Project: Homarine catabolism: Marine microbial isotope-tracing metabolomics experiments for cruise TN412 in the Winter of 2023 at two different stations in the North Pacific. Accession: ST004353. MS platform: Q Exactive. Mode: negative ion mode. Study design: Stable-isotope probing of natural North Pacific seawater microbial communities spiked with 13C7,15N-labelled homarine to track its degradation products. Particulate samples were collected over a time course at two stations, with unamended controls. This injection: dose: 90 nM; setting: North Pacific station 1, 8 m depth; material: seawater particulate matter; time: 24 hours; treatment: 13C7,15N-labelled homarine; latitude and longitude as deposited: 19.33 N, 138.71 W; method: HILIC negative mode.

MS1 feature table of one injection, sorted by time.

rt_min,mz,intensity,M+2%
0.89,266.116,5.0e4,-
0.91,118.957,5.4e4,-
0.91,170.996,5.0e4,-
0.91,145.059,4.5e4,-
0.92,110.071,6.1e4,-
0.92,178.081,5.1e4,-
0.94,119.060,2.6e5,-
0.94,293.176,4.9e4,-
0.94,188.082,4.9e4,-
0.94,176.065,4.8e4,-
0.94,240.100,4.8e4,-
0.94,93.018,4.7e4,-
0.98,175.098,5.5e4,-
0.98,219.088,4.8e4,-
1.00,256.236,1.1e5,-
1.03,84.044,1.8e5,-
1.03,61.017,8.1e4,-
1.03,170.072,5.5e4,-
1.03,192.089,5.4e4,-
1.03,207.088,4.7e4,-
1.05,187.081,6.6e4,-
1.08,121.029,7.9e4,-
1.08,114.935,5.7e4,-
1.08,215.069,5.0e4,-
1.09,231.100,5.9e4,-
1.13,61.004,7.2e4,-
1.13,217.084,4.6e4,-
1.13,162.030,4.4e4,-
1.14,109.051,1.2e5,-
1.14,187.098,6.8e4,-
1.14,181.051,6.2e4,-
1.14,120.043,5.7e4,-
1.14,176.065,4.5e4,-
1.14,135.019,4.5e4,-
1.17,149.071,8.0e4,-
1.17,66.017,7.6e4,-
1.17,126.030,5.2e4,-
1.17,147.075,4.4e4,-
1.19,177.041,4.6e4,-
1.19,157.012,4.3e4,-
1.20,93.028,8.4e4,-
1.20,135.970,7.4e4,-
1.20,148.070,6.5e4,-
1.20,240.089,6.1e4,-
1.20,108.044,6.0e4,-
1.20,93.019,5.2e4,-
1.20,257.116,5.0e4,-
1.20,192.089,5.0e4,-
1.20,144.043,4.6e4,-
1.20,311.169,4.2e4,-
1.22,239.140,8.1e4,-
1.22,178.073,6.7e4,-
1.23,64.005,5.6e4,-
1.23,222.078,4.7e4,-
1.27,184.007,5.9e4,-
1.28,180.077,7.0e4,-
1.28,160.070,6.5e4,-
1.28,131.061,6.1e4,-
1.28,251.105,5.2e4,-
1.30,224.094,8.2e4,-
1.30,215.105,5.0e4,-
1.30,269.116,5.0e4,-
1.30,116.034,4.8e4,-
1.30,105.032,4.3e4,-
1.33,265.148,6.5e4,-
1.34,206.046,6.4e4,-
1.34,226.073,5.7e4,-
1.34,135.019,5.5e4,-
1.34,87.008,4.4e4,-
1.36,351.045,2.3e5,-
1.36,61.002,1.2e5,-
1.36,365.061,8.3e4,-
1.38,315.064,1.1e5,-
1.38,429.073,5.1e4,-
1.39,301.048,1.7e5,-
1.39,149.082,1.2e5,-
1.39,126.066,6.0e4,-
1.39,97.003,6.0e4,-
1.39,95.979,6.0e4,-
1.39,135.038,5.4e4,-
1.39,97.051,4.6e4,-
1.42,287.033,1.0e5,-
1.42,239.129,4.9e4,-
1.42,112.059,4.8e4,-
1.44,61.017,2.4e5,-
1.44,124.059,7.4e4,-
1.44,83.032,6.9e4,-
1.44,64.018,6.1e4,-
1.44,353.010,5.5e4,-
1.45,309.171,1.1e5,-
1.45,225.186,5.5e4,-
1.47,132.039,6.4e4,-
1.48,104.024,1.6e5,-
1.48,237.036,1.6e5,-
1.48,387.170,7.6e4,-
1.48,221.154,5.6e4,-
1.48,92.013,4.5e4,-
1.48,240.089,4.5e4,-
1.48,190.081,4.5e4,-
1.50,293.176,3.6e5,-
1.50,61.002,1.9e5,-
1.50,61.027,8.2e4,-
1.50,126.030,5.5e4,-
1.50,226.085,5.3e4,-
1.52,199.170,3.0e5,-
1.52,110.071,7.4e4,-
1.53,227.202,7.2e4,-
1.53,162.030,5.1e4,-
1.53,215.009,4.8e4,-
1.53,61.011,4.7e4,-
1.55,329.128,9.1e4,-
1.55,185.154,6.9e4,-
1.55,188.082,4.5e4,-
1.55,326.852,4.2e4,-
1.56,227.093,4.9e4,-
1.56,61.037,4.8e4,-
1.58,162.982,2.3e5,-
1.58,118.992,1.4e5,-
1.61,171.138,3.2e5,-
1.61,214.082,1.5e5,-
1.61,401.088,8.2e4,-
1.61,61.027,8.0e4,-
1.61,129.045,6.0e4,-
1.61,165.041,5.9e4,-
1.61,166.098,4.7e4,-
1.61,187.133,4.4e4,-
1.61,473.283,4.3e4,-
1.62,225.113,9.3e4,-
1.62,148.112,4.7e4,-
1.62,206.046,4.7e4,-
1.62,236.861,4.6e4,-
1.62,157.086,4.3e4,-
1.64,238.128,4.7e4,-
1.66,61.115,1.8e5,-
1.66,64.018,8.0e4,-
1.66,61.005,6.2e4,-
1.66,64.005,5.2e4,-
1.66,184.007,4.7e4,-
1.66,168.077,4.3e4,-
1.66,100.003,4.2e4,-
1.67,173.118,1.0e5,-
1.72,199.043,1.1e5,-
1.72,199.098,1.0e5,-
1.72,132.039,6.2e4,-
1.72,80.024,5.7e4,-
1.73,207.088,4.6e4,-
1.73,225.007,4.4e4,-
1.75,271.086,8.7e4,-
1.75,61.027,7.1e4,-
1.75,313.145,5.5e4,-
1.76,177.091,1.8e5,-
1.78,108.019,3.0e5,-
1.78,173.023,6.7e4,-
1.78,83.043,6.4e4,-
1.78,93.019,6.1e4,-
1.78,116.034,5.1e4,-
1.79,125.071,1.1e5,-
1.79,119.043,7.6e4,-
1.79,251.105,7.5e4,-
1.79,232.084,5.4e4,-
1.79,217.084,4.8e4,-
1.79,226.073,4.6e4,-
1.81,143.107,3.9e5,-
1.81,319.140,3.0e5,-
1.81,151.070,6.2e4,-
1.82,123.067,1.8e5,-
1.82,179.034,1.1e5,-
1.82,97.003,6.4e4,-
1.82,214.109,5.8e4,-
1.82,176.046,5.7e4,-
1.82,129.045,5.2e4,-
1.82,126.030,4.3e4,-
1.84,164.065,7.8e4,-
1.84,159.102,6.7e4,-
1.84,132.019,6.2e4,-
1.84,203.057,4.5e4,-
1.86,214.969,1.7e5,-
1.86,216.966,7.2e4,-
1.86,93.019,5.3e4,-
1.86,100.003,5.0e4,-
1.89,165.019,7.5e4,-
1.92,135.044,8.2e4,-
1.94,197.082,1.1e5,-
1.94,180.840,9.1e4,-
1.94,390.848,8.6e4,-
1.94,178.839,6.9e4,-
1.94,192.089,5.8e4,-
1.94,170.996,5.5e4,-
1.94,168.077,4.8e4,-
1.95,119.060,3.0e5,-
1.95,61.003,1.2e5,-
1.95,227.105,1.1e5,-
1.95,392.847,1.1e5,-
1.95,223.074,9.8e4,-
1.95,146.046,9.0e4,-
1.95,117.091,8.7e4,-
1.95,381.882,8.2e4,-
1.95,252.100,7.8e4,-
1.95,383.881,6.5e4,-
1.95,226.109,6.2e4,-
1.95,215.105,5.9e4,-
1.95,181.051,5.3e4,-
1.95,219.088,5.1e4,-
1.95,212.018,4.7e4,-
1.97,116.959,2.1e5,-
1.97,176.843,1.6e5,-
1.97,178.843,9.7e4,-
1.97,167.877,6.1e4,-
1.98,129.091,1.8e5,-
1.98,119.048,7.6e4,-
1.98,129.045,7.1e4,-
1.98,604.852,6.0e4,-
1.98,92.013,5.8e4,-
1.98,87.008,5.4e4,-
1.98,215.069,5.2e4,-
1.98,282.111,4.7e4,-
2.00,185.027,1.3e5,-
2.01,185.046,6.4e4,-
2.01,170.072,5.1e4,-
2.01,166.098,4.3e4,-
2.03,242.176,3.7e5,-
2.03,255.100,8.8e4,-
2.03,61.036,8.3e4,-
2.03,260.880,5.4e4,-
2.03,153.066,4.9e4,-
2.04,61.017,2.7e5,-
2.04,84.044,1.7e5,-
2.04,213.964,8.1e4,-
2.04,154.061,7.2e4,-
2.04,83.043,6.8e4,-
2.04,112.985,6.7e4,-
2.04,215.094,6.7e4,-
2.04,66.017,6.2e4,-
2.04,135.019,5.8e4,-
2.04,226.073,5.4e4,-
2.04,178.081,4.4e4,-
2.04,120.043,4.4e4,-
2.06,76.003,9.2e4,-
2.06,134.054,8.1e4,-
2.06,107.060,7.4e4,-
2.06,266.116,6.2e4,-
2.06,149.071,6.1e4,-
2.07,145.086,1.1e5,-
2.07,89.023,5.4e4,-
2.09,61.017,3.1e5,-
2.09,95.979,5.5e4,-
2.09,269.116,4.7e4,-
2.10,227.093,8.7e4,-
2.10,73.016,7.4e4,-
2.10,207.088,4.7e4,-
2.12,179.034,6.0e4,-
2.12,238.128,5.7e4,-
2.14,224.985,2.1e5,-
2.14,193.108,9.3e4,-
2.14,105.055,5.4e4,-
2.15,108.039,1.6e5,-
2.15,160.070,6.9e4,-
2.15,163.070,4.6e4,-
2.17,100.039,1.6e5,-
2.17,300.182,9.2e4,-
2.17,108.044,7.1e4,-
2.17,61.027,7.1e4,-
2.17,80.011,6.5e4,-
2.17,257.116,6.3e4,-
2.17,72.992,5.8e4,-
2.17,64.005,5.0e4,-
2.18,138.019,1.3e5,-
2.18,199.007,1.2e5,-
2.18,179.038,9.3e4,-
2.18,154.087,7.6e4,-
2.20,137.024,1.4e5,-
2.21,149.060,2.8e5,-
2.21,171.102,1.5e5,-
2.21,129.055,6.5e4,-
2.21,80.024,6.0e4,-
2.21,96.032,5.4e4,-
2.23,74.990,2.5e5,-
2.23,92.021,1.5e5,-
2.23,121.029,8.5e4,-
2.23,93.000,7.1e4,-
2.23,283.119,6.8e4,-
2.23,123.030,6.4e4,-
2.23,64.018,4.7e4,-
2.23,126.066,4.4e4,-
2.24,171.012,4.7e5,-
2.24,149.035,5.0e4,-
2.26,94.040,1.5e5,-
2.26,225.161,1.1e5,-
2.26,93.018,7.2e4,-
2.26,164.057,6.4e4,-
2.26,217.084,5.7e4,-
2.26,226.085,5.3e4,-
2.26,61.010,4.6e4,-
2.26,192.089,4.3e4,-
2.26,96.019,4.3e4,-
2.28,95.024,4.6e5,-
2.28,213.043,2.5e5,-
2.28,122.071,1.4e5,-
2.28,100.985,1.2e5,-
2.28,305.125,1.1e5,-
2.28,199.098,6.3e4,-
2.28,116.034,5.1e4,-
2.28,168.077,4.9e4,-
2.28,143.082,4.7e4,-
2.29,237.124,4.9e5,-
2.29,135.044,4.6e5,-
2.29,245.103,1.8e5,-
2.29,157.086,1.6e5,-
2.29,143.070,9.5e4,-
2.29,170.047,6.8e4,-
2.29,135.038,6.1e4,-
2.29,215.009,5.0e4,-
2.29,100.003,4.7e4,-
2.29,128.034,4.4e4,-
2.31,261.135,1.5e5,-
2.31,199.062,9.0e4,-
2.32,98.955,2.0e5,-
2.32,132.039,6.4e4,-
2.32,269.116,4.3e4,-
2.34,74.993,2.2e5,-
2.34,101.060,1.9e5,-
2.34,172.051,6.8e4,-
2.35,244.906,4.7e4,-
2.37,185.046,6.1e4,-
2.45,140.965,5.3e4,-
2.47,61.017,2.5e5,-
2.47,95.975,5.6e4,-
2.50,122.967,5.1e4,-
2.53,214.109,4.9e4,-
2.53,215.105,4.8e4,-
2.54,209.045,7.3e4,-
2.56,96.032,5.1e4,-
2.58,71.013,4.2e4,-
2.59,146.965,4.4e4,-
2.61,61.998,1.1e5,-
2.61,207.088,4.9e4,-
2.61,283.637,4.4e4,-
2.62,214.081,1.5e5,-
2.62,226.073,6.2e4,-
2.62,265.130,5.6e4,-
2.62,74.990,4.2e4,-
2.62,212.018,4.2e4,-
2.64,61.027,7.5e4,-
2.64,126.030,5.0e4,-
2.65,170.072,4.4e4,-
2.67,215.009,5.0e4,-
2.69,94.004,1.2e5,-
2.69,162.902,7.2e4,-
2.69,115.039,5.6e4,-
2.69,170.996,5.4e4,-
2.69,192.089,4.8e4,-
2.70,218.068,7.2e4,-
2.70,203.057,4.7e4,-
2.70,174.086,4.5e4,-
2.72,165.041,5.3e4,-
2.73,188.082,5.0e4,-
2.75,64.005,6.0e4,-
2.75,217.073,4.5e4,-
2.77,61.036,6.8e4,-
2.78,61.017,2.8e5,-
2.78,184.007,4.9e4,-
2.80,214.082,1.3e5,-
2.80,269.116,6.6e4,-
2.80,185.046,6.5e4,-
2.81,61.004,8.8e4,-
2.81,103.029,6.4e4,-
2.81,260.880,5.7e4,-
2.81,92.013,5.6e4,-
2.81,181.051,4.3e4,-
2.81,283.637,4.2e4,-
2.84,240.089,4.3e4,-
2.86,178.062,1.0e5,-
2.86,122.054,8.7e4,-
2.86,126.066,5.9e4,-
2.86,172.051,5.8e4,-
2.86,231.100,5.4e4,-
2.86,266.116,5.2e4,-
2.86,217.084,5.1e4,-
2.86,473.283,4.8e4,-
2.86,267.100,4.4e4,-
2.87,141.066,7.1e4,-
2.87,164.057,5.8e4,-
2.87,115.014,5.3e4,-
2.87,123.030,5.2e4,-
2.89,180.077,6.6e4,-
2.89,149.071,6.0e4,-
2.89,177.041,5.9e4,-
2.89,160.087,4.8e4,-
2.90,61.004,7.2e4,-
2.90,71.013,5.5e4,-
2.92,80.916,4.9e4,-
2.92,218.068,4.2e4,-
2.94,219.088,6.5e4,-
2.94,214.109,6.0e4,-
2.95,339.904,1.9e5,-
2.95,562.874,7.9e4,-
2.97,337.906,4.2e5,-
2.97,123.901,1.2e5,-
2.98,560.876,1.4e5,-
2.98,64.018,6.4e4,-
